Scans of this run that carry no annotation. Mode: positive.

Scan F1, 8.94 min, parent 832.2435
peak_list = [(147.065, 6), (184.073, 52), (185.076, 8), (207.031, 13), (221.084, 45), (266.998, 21), (281.050, 86), (295.104, 7), (326.968, 6), (341.018, 30), (355.069, 255), (400.983, 9), (415.034, 31), (429.085, 42), (489.052, 8), (503.104, 39), (577.119, 15), (601.514, 7), (690.646, 11), (691.649, 15), (815.221, 9), (832.239, 999)]

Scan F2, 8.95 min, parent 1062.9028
peak_list = [(413.267, 84), (672.624, 999), (672.688, 17), (845.689, 14), (921.795, 13), (1062.890, 588)]

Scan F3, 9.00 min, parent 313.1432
peak_list = [(65.037, 21), (91.055, 999), (121.028, 23), (149.025, 938), (205.089, 188), (239.067, 48), (295.211, 71), (313.145, 398)]

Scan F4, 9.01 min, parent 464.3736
peak_list = [(74.099, 393), (84.084, 19), (88.112, 44), (327.037, 76), (343.022, 194), (447.120, 89), (447.266, 22), (447.353, 22), (464.368, 999)]

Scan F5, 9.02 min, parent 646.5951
peak_list = [(81.076, 51), (109.101, 45), (121.097, 31), (123.116, 41), (135.119, 41), (149.133, 71), (163.146, 36), (173.128, 50), (262.244, 46), (264.268, 999), (278.282, 220), (282.282, 243), (292.299, 64), (296.291, 49), (327.299, 39), (382.412, 65), (391.293, 38), (461.404, 41), (547.485, 56), (628.635, 475), (629.574, 125), (629.599, 36)]

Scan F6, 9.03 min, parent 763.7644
peak_list = [(88.113, 145), (184.072, 935), (185.074, 179), (186.077, 42), (264.267, 130), (278.285, 69), (578.531, 42), (628.633, 150), (640.633, 38), (646.651, 999), (650.651, 43), (658.651, 110), (664.658, 276), (746.736, 38), (761.141, 51), (763.763, 687)]

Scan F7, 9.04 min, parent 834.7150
peak_list = [(184.073, 921), (185.077, 29), (357.067, 34), (489.389, 74), (523.467, 77), (535.436, 47), (561.440, 42), (561.461, 49), (563.468, 32), (775.573, 37), (817.688, 149), (831.919, 36), (834.710, 999)]

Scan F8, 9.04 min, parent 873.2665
peak_list = [(59.062, 92), (184.072, 494), (185.075, 117), (186.080, 74), (617.505, 30), (786.557, 51), (786.602, 230), (813.606, 69), (815.620, 35), (815.674, 328), (815.711, 999), (855.616, 53), (855.665, 107), (855.750, 107), (869.968, 54), (870.914, 18), (873.276, 754)]

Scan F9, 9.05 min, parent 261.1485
peak_list = [(54.989, 105), (83.000, 65), (98.976, 999), (99.978, 291), (140.005, 137), (141.006, 232), (141.037, 127), (158.995, 34), (159.032, 154), (159.045, 22), (159.997, 146), (160.040, 292), (201.046, 151), (201.064, 189)]

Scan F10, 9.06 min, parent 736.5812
peak_list = [(88.110, 7), (179.001, 22), (184.073, 105), (185.077, 40), (186.077, 17), (431.290, 37), (439.363, 8), (449.306, 7), (465.398, 18), (467.424, 5), (547.446, 13), (549.470, 6), (575.486, 16), (575.514, 5), (641.278, 5), (683.561, 25), (701.569, 108), (701.698, 7), (719.540, 5), (719.590, 15), (719.676, 5), (736.576, 999)]

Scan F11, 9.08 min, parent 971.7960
peak_list = [(59.064, 18), (102.128, 12), (184.063, 7), (370.005, 10), (383.021, 11), (622.305, 115), (822.587, 16), (823.640, 5), (824.628, 10), (824.655, 52), (846.506, 5), (846.548, 98), (846.581, 32), (870.690, 64), (870.719, 11), (876.589, 75), (895.714, 14), (906.641, 46), (911.735, 5), (936.680, 66), (936.726, 11), (971.796, 999)]

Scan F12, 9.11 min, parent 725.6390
peak_list = [(59.062, 45), (59.071, 16), (206.058, 13), (279.270, 8), (335.130, 20), (361.272, 57), (361.298, 17), (362.279, 52), (364.263, 34), (365.255, 18), (413.242, 14), (413.264, 44), (542.491, 225), (584.518, 67), (605.556, 25), (606.555, 51), (627.522, 17), (665.492, 30), (665.532, 12), (666.478, 256), (666.501, 82), (725.629, 999)]

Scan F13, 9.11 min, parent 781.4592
peak_list = [(88.114, 8), (182.081, 12), (184.075, 30), (340.007, 13), (389.410, 10), (407.422, 33), (598.480, 31), (598.564, 9), (722.479, 32), (722.506, 7), (722.552, 10), (746.614, 14), (746.651, 7), (763.594, 21), (764.411, 19), (764.610, 14), (778.958, 7), (779.454, 7), (781.453, 999)]

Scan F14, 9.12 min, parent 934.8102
peak_list = [(88.113, 44), (519.488, 47), (573.484, 29), (575.500, 35), (589.482, 40), (599.496, 67), (605.547, 66), (615.494, 74), (617.500, 26), (621.493, 31), (637.501, 38), (661.462, 27), (775.627, 22), (775.660, 29), (855.666, 29), (855.706, 27), (883.766, 43), (899.703, 35), (899.762, 88), (900.782, 25), (917.716, 145), (934.819, 999)]

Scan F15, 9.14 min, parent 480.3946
peak_list = [(59.069, 11), (88.112, 700), (89.117, 295), (90.121, 34), (281.047, 49), (297.069, 33), (302.136, 17), (339.278, 27), (339.296, 27), (357.056, 27), (372.970, 47), (420.331, 10), (463.348, 10), (480.393, 999)]

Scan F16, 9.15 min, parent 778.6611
peak_list = [(184.071, 71), (193.014, 29), (209.012, 33), (221.046, 181), (237.043, 32), (387.281, 36), (461.291, 70), (473.327, 265), (489.322, 46), (491.341, 56), (637.518, 20), (637.548, 27), (713.560, 30), (720.570, 37), (720.598, 15), (725.608, 101), (731.581, 39), (743.618, 999), (760.640, 36), (761.615, 125), (761.781, 19), (778.657, 842)]

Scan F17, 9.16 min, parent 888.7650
peak_list = [(184.074, 30), (573.481, 42), (574.494, 44), (575.504, 109), (576.512, 62), (577.516, 77), (589.481, 158), (590.480, 31), (591.499, 125), (599.504, 40), (601.515, 122), (603.532, 53), (615.496, 81), (617.510, 82), (801.693, 30), (830.566, 45), (830.710, 80), (853.707, 38), (853.737, 110), (870.718, 39), (871.728, 379), (888.758, 999)]

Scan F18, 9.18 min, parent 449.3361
peak_list = [(59.063, 570), (59.084, 6), (102.128, 7), (283.140, 7), (350.343, 6), (362.184, 6), (449.338, 999)]

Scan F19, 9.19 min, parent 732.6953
peak_list = [(88.113, 99), (149.131, 6), (163.147, 8), (177.160, 7), (181.086, 6), (184.074, 155), (185.074, 5), (369.359, 6), (411.388, 11), (547.329, 9), (591.538, 9), (697.639, 5), (715.588, 14), (715.633, 32), (730.215, 8), (732.688, 999)]

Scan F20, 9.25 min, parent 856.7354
peak_list = [(59.063, 82), (88.113, 63), (184.073, 186), (521.258, 64), (574.494, 75), (577.523, 59), (578.517, 55), (599.496, 52), (600.502, 103), (623.513, 40), (627.529, 40), (628.535, 108), (673.508, 103), (761.508, 999), (769.568, 65), (773.542, 552), (779.560, 57), (791.547, 866), (797.508, 208), (797.639, 44), (821.602, 271), (838.739, 95)]

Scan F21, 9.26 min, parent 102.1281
peak_list = [(53.006, 8), (57.073, 16), (58.069, 80), (59.900, 10), (60.048, 467), (60.085, 416), (61.071, 7), (72.083, 15), (74.099, 47), (84.084, 8), (102.130, 999)]

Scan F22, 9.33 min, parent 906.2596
peak_list = [(147.066, 8), (207.031, 13), (221.084, 36), (267.000, 10), (281.053, 42), (295.104, 15), (326.970, 6), (341.018, 68), (355.069, 137), (400.981, 9), (415.037, 14), (429.090, 194), (503.101, 17), (577.126, 6), (651.145, 8), (889.232, 15), (906.258, 999)]

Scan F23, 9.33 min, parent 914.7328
peak_list = [(279.232, 55), (319.157, 43), (537.522, 77), (567.439, 42), (568.453, 47), (569.453, 63), (577.515, 63), (589.490, 48), (595.473, 48), (599.506, 62), (601.513, 573), (602.523, 48), (603.531, 117), (615.499, 999), (617.509, 771), (619.484, 41), (640.499, 50), (749.587, 54), (793.604, 124), (798.624, 77), (879.744, 146), (897.755, 994)]

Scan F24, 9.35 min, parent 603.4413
peak_list = [(135.119, 14), (147.118, 11), (159.118, 12), (181.089, 11), (191.181, 12), (197.081, 266), (213.161, 13), (215.183, 11), (217.196, 13), (219.102, 19), (229.194, 15), (235.096, 17), (237.112, 13), (249.131, 12), (263.128, 17), (353.315, 16), (393.352, 14), (407.371, 18), (419.362, 13), (571.413, 37), (585.425, 40), (603.440, 999)]

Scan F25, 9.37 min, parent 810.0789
peak_list = [(88.110, 51), (124.995, 38), (184.072, 999), (185.077, 51), (208.041, 49), (251.080, 27), (319.160, 41), (551.492, 40), (586.589, 55), (605.548, 28), (625.504, 222), (626.577, 43), (626.587, 98), (627.524, 143), (750.527, 47), (750.570, 209), (751.492, 102), (751.528, 63), (751.557, 31), (792.591, 32), (807.877, 49), (807.984, 65)]

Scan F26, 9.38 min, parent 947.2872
peak_list = [(59.062, 47), (88.112, 14), (88.120, 8), (102.128, 9), (184.076, 94), (185.092, 16), (186.076, 8), (520.495, 27), (627.522, 22), (846.651, 26), (846.694, 418), (856.565, 9), (911.762, 36), (929.844, 18), (947.280, 999)]

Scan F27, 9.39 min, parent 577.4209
peak_list = [(147.116, 15), (149.134, 22), (161.132, 10), (169.086, 10), (177.163, 16), (189.166, 15), (197.081, 344), (217.191, 15), (219.107, 11), (221.113, 14), (231.099, 12), (237.109, 34), (427.285, 12), (481.337, 10), (495.361, 16), (527.393, 25), (531.433, 13), (545.392, 27), (545.415, 13), (559.413, 35), (560.387, 18), (577.425, 999)]

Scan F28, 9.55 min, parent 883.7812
peak_list = [(88.113, 999), (89.116, 110), (197.080, 396), (198.084, 70), (682.638, 48), (782.573, 57), (795.652, 29), (796.641, 665), (817.612, 35), (866.703, 80)]

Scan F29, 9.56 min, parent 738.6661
peak_list = [(239.237, 7), (285.243, 13), (313.272, 18), (437.361, 45), (439.378, 83), (465.393, 226), (467.410, 47), (493.424, 104), (495.442, 121), (521.457, 59), (523.471, 248), (549.487, 31), (551.502, 120), (577.518, 44), (597.493, 29), (605.553, 49), (623.504, 14), (703.584, 8), (703.642, 7), (720.725, 50), (721.473, 19), (738.658, 999)]

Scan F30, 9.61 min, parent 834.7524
peak_list = [(88.113, 327), (184.073, 999), (523.472, 167), (575.497, 49), (577.523, 130), (603.538, 49), (747.485, 49), (747.611, 56), (775.572, 71), (832.080, 60)]

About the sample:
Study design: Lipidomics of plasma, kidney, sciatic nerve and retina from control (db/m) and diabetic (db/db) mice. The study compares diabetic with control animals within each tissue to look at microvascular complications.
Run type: pooled QC
Study: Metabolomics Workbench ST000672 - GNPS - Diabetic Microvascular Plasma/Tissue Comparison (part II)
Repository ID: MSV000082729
